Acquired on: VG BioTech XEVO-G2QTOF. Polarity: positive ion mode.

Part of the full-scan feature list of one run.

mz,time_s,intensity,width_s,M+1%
130.122,86,6.7e2,5,-
162.075,87,5.4e2,7,-
167.081,87,5.0e2,3,-
497.087,88,5.0e2,1,-
335.941,88,4.9e2,3,-
426.009,88,7.3e2,2,-
382.016,88,6.2e2,3,23
233.981,88,5.2e2,2,-
262.097,88,5.4e2,1,-
247.098,89,7.3e2,1,-
262.093,89,4.8e2,1,-
401.192,89,5.5e2,3,22
265.108,89,6.3e2,2,17
263.959,90,5.2e2,1,-
111.007,90,1.0e3,5,-
263.955,90,6.0e2,2,-
437.973,91,8.5e2,3,44
393.984,91,1.3e3,4,-
157.013,91,1.5e3,5,-
175.021,91,4.9e2,2,-
201.956,91,5.2e2,3,-
335.934,92,5.6e2,1,-
147.028,92,9.0e2,3,-
393.979,92,1.2e3,1,-
263.959,92,5.6e2,1,-
335.940,92,4.8e2,1,-
263.957,93,5.8e2,3,-
302.059,94,6.3e2,1,-
401.194,94,5.0e2,0,-
158.958,94,5.3e2,1,-
302.066,94,9.0e2,2,-
160.108,96,1.6e3,7,-
188.092,97,1.6e3,8,-
202.952,98,5.0e2,2,-
130.049,98,5.8e2,5,-
188.093,99,6.4e2,1,-
141.958,100,7.7e2,6,-
130.123,101,5.7e2,4,-
158.003,102,5.9e2,8,11
153.041,102,1.4e3,6,-
128.950,103,5.2e2,7,-
130.966,103,5.6e2,2,-
381.205,104,6.8e2,2,-
244.082,104,5.7e2,1,-
332.136,105,1.3e3,2,-
319.216,105,1.0e3,2,-
111.080,105,5.7e2,4,-
319.212,106,6.9e2,1,30
188.060,106,5.9e2,1,-
130.968,107,4.8e2,1,-
182.081,107,1.5e3,3,16
165.054,107,9.3e2,3,-
101.023,107,7.5e2,4,-
136.075,107,5.3e2,2,-
170.045,108,1.3e3,6,-
188.066,108,6.3e2,1,-
142.049,109,8.1e2,3,-
166.072,109,5.7e2,2,-
156.041,109,6.4e2,1,-
241.155,109,9.8e2,4,-
188.066,109,8.5e2,1,8
415.209,109,6.3e2,1,-
123.070,109,4.8e2,4,-
188.062,110,8.6e2,3,-
415.204,110,8.5e2,1,-
268.106,112,1.4e3,2,-
181.049,112,8.0e2,2,-
268.104,112,1.5e3,3,-
206.102,112,7.3e2,4,-
86.096,113,1.7e3,3,-
181.050,113,7.1e2,1,11
130.967,114,5.5e2,5,-
116.070,114,7.8e2,5,-
229.152,115,5.1e2,1,-
200.128,115,6.4e2,2,-
422.012,115,5.3e2,2,-
276.109,115,9.0e2,2,-
171.062,115,5.0e2,2,-
152.056,115,1.1e3,2,-
125.023,116,1.5e3,6,10
171.030,116,5.5e2,4,-
161.045,116,8.6e2,3,-
256.155,116,7.5e2,5,-
276.106,116,6.6e2,1,-
130.122,116,6.3e2,3,-
200.131,116,5.7e2,1,-
422.016,116,5.6e2,1,-
200.166,116,7.1e2,2,-
153.018,116,1.0e3,4,8
171.066,116,5.2e2,3,-
211.060,117,5.0e2,3,-
375.181,117,8.1e2,2,-
163.035,117,5.0e2,1,-
189.095,118,1.6e3,3,18
229.156,118,8.8e2,5,-
197.079,119,6.8e2,3,-
211.062,119,6.3e2,1,-
422.145,119,5.5e2,1,-
130.966,119,5.6e2,5,-
375.171,119,5.3e2,1,-
422.150,119,5.8e2,0,-
197.082,119,8.0e2,2,-
180.088,120,9.5e2,1,-
202.953,120,5.0e2,6,-
150.055,120,1.0e3,5,-
158.003,120,5.2e2,1,-
273.109,121,6.8e2,3,-
221.092,121,1.6e3,3,22
211.061,121,9.3e2,3,-
256.153,121,5.8e2,1,-
180.088,121,5.2e2,1,-
175.087,121,1.1e3,2,-
163.039,121,7.6e2,3,-
422.144,122,1.3e3,4,27
130.966,122,6.5e2,8,-
383.148,123,8.2e2,2,-
209.092,123,5.7e2,3,-
371.146,123,5.0e2,3,-
303.084,123,5.0e2,3,-
121.066,124,4.9e2,2,-
143.033,124,6.5e2,4,-
143.037,125,5.1e2,2,-
180.088,125,6.8e2,3,-
368.096,125,5.1e2,3,-
181.050,125,9.8e2,6,-
181.048,125,9.4e2,3,-
184.133,127,1.3e3,4,19
342.139,127,9.1e2,3,-
180.102,127,4.8e2,3,-
163.037,129,8.6e2,2,-
370.245,130,7.4e2,2,-
422.142,130,4.9e2,1,-
163.039,130,1.2e3,3,-
139.039,131,9.3e2,2,-
202.951,132,5.7e2,3,-
422.145,132,1.2e3,4,-
400.149,132,5.4e2,1,-
413.194,132,9.0e2,3,15
400.145,132,7.3e2,3,26
139.036,132,6.2e2,1,-
200.128,133,1.3e3,3,-
413.188,133,6.5e2,1,-
158.081,133,6.8e2,3,15
251.139,133,1.0e3,3,-
206.049,133,1.2e3,3,12
167.070,135,5.1e2,4,-
304.104,135,5.5e2,1,-
158.961,136,1.5e3,30,-
304.100,136,6.2e2,2,-
121.084,136,9.8e2,3,-
149.060,137,6.7e2,3,-
121.064,137,5.8e2,3,-
131.049,137,6.6e2,3,-
141.958,138,5.1e2,2,-
542.225,138,9.8e2,2,32
150.091,138,1.0e3,3,-
182.117,138,5.0e2,1,-
165.054,140,7.4e2,3,-
422.141,140,5.0e2,2,25
188.038,140,1.7e3,2,-
206.047,140,5.0e2,2,-
158.002,140,6.3e2,11,-
422.147,140,5.6e2,2,-
415.106,140,4.9e2,1,-
355.149,141,5.8e2,1,20
227.103,142,8.8e2,3,-
677.249,143,1.0e3,2,39
677.256,143,8.8e2,1,-
333.145,144,1.4e3,3,-
113.060,144,7.9e2,2,12
331.079,144,7.9e2,2,-
137.024,144,5.1e2,2,-
279.135,144,1.2e3,3,-
169.051,144,6.6e2,1,-
169.049,144,6.6e2,3,-
202.109,145,6.1e2,2,-
155.034,145,1.1e3,4,-
221.122,145,7.9e2,2,-
234.113,145,4.9e2,2,-
115.039,146,5.8e2,1,-
660.165,146,1.4e3,1,-
355.150,147,6.6e2,2,-
252.142,147,1.5e3,3,-
660.171,147,1.5e3,4,36
177.054,147,7.6e2,1,-
182.081,147,5.1e2,2,-
482.211,147,5.1e2,2,-
517.148,147,4.9e2,1,-
706.265,147,6.9e2,0,-
481.205,148,1.5e3,3,-
660.249,148,7.6e2,3,-
163.039,148,5.7e2,4,-
706.256,148,5.1e2,1,-
438.145,149,1.0e3,1,-
158.003,149,5.9e2,4,-
481.212,149,7.5e2,1,-
128.951,149,6.1e2,4,-
249.125,150,1.0e3,3,-
676.252,150,7.4e2,3,-
320.172,150,6.5e2,1,-
